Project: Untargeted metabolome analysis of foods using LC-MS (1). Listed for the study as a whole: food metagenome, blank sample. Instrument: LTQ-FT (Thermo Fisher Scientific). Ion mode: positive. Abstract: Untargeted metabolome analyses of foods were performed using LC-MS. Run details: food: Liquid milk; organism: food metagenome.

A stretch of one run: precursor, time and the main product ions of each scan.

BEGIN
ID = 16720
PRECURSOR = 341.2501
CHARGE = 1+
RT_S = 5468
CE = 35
- 325.2784: 100.0
- 301.2623: 4.8
END

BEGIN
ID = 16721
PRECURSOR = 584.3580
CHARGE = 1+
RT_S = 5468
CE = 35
- 567.4152: 100.0
- 566.7485: 30.1
- 539.3906: 7.4
- 463.1049: 39.7
- 311.3691: 5.0
END

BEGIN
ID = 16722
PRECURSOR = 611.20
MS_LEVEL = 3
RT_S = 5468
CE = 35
- 507.2111: 100.0
- 463.1718: 8.0
- 403.4659: 13.8
- 401.2077: 5.3
- 373.2176: 6.3
- 309.3169: 7.6
- 269.2245: 5.7
END

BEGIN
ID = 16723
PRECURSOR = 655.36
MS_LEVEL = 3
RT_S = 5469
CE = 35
- 636.9577: 8.6
- 611.6798: 10.7
- 551.3363: 100.0
- 507.2430: 9.8
- 418.9988: 8.7
- 373.2577: 35.5
- 338.8688: 30.8
- 329.2376: 12.2
- 311.1334: 4.8
- 252.5966: 18.9
- 251.3763: 20.5
- 237.2183: 12.9
- 225.2329: 6.9
- 223.0940: 29.0
- 220.4615: 7.1
END

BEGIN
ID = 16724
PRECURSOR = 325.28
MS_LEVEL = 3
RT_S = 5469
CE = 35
- 307.3572: 100.0
- 279.1594: 5.1
- 271.0113: 5.8
- 249.3666: 4.8
- 247.2147: 60.4
- 184.9084: 18.0
- 170.9665: 6.9
- 169.1063: 7.6
- 163.0486: 4.3
- 157.0340: 7.7
- 116.9461: 5.5
- 104.0571: 4.2
END

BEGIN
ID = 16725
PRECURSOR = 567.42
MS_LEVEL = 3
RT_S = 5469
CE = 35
- 463.2637: 100.0
- 359.1793: 8.3
- 269.4757: 16.6
- 225.1378: 7.7
- 209.2476: 6.3
END

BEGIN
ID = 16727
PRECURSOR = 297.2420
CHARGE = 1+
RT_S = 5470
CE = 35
- 279.2334: 100.0
- 261.2346: 4.0
- 239.1570: 6.7
- 237.2725: 5.9
END

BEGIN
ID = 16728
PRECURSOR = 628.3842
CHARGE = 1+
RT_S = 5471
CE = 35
- 611.3024: 100.0
- 507.2452: 6.5
END

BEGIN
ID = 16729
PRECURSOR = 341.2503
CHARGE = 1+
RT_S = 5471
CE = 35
- 325.2357: 100.0
- 307.1242: 5.9
- 301.3582: 5.2
END

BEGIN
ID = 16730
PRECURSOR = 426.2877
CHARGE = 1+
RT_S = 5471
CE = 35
- 408.0663: 100.0
- 402.9838: 4.0
- 395.0819: 15.1
- 391.2321: 6.7
- 390.3267: 30.3
- 385.4164: 11.0
- 364.9745: 5.4
- 342.3796: 17.1
- 339.3028: 24.3
- 315.0765: 7.3
- 304.0274: 4.7
- 299.1808: 5.0
- 288.9113: 16.9
- 282.1618: 12.9
- 193.1802: 21.4
- 139.0255: 5.7
END

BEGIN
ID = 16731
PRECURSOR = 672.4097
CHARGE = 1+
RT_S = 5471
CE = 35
- 655.2499: 100.0
- 551.2642: 8.5
END

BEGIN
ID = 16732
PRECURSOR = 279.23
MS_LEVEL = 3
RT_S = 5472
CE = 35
- 261.2414: 100.0
- 243.1485: 80.0
- 237.3149: 39.2
- 235.3545: 5.8
- 233.4806: 11.1
- 231.5651: 7.4
- 221.1341: 38.0
- 215.2657: 7.3
- 209.5138: 10.7
- 206.9306: 4.2
- 203.1091: 18.6
- 199.1761: 7.6
- 191.2381: 5.7
- 187.2738: 5.7
- 182.9149: 21.3
- 168.9836: 12.6
- 161.2039: 6.9
- 154.9619: 4.3
- 149.0743: 8.9
- 147.1875: 5.4
- 139.0934: 10.6
- 123.0044: 5.0
- 121.2864: 5.0
- 110.8874: 8.5
- 109.0755: 9.0
- 104.9436: 15.1
- 96.9414: 7.8
- 94.8153: 6.6
- 84.8775: 6.7
- 80.9338: 7.2
END
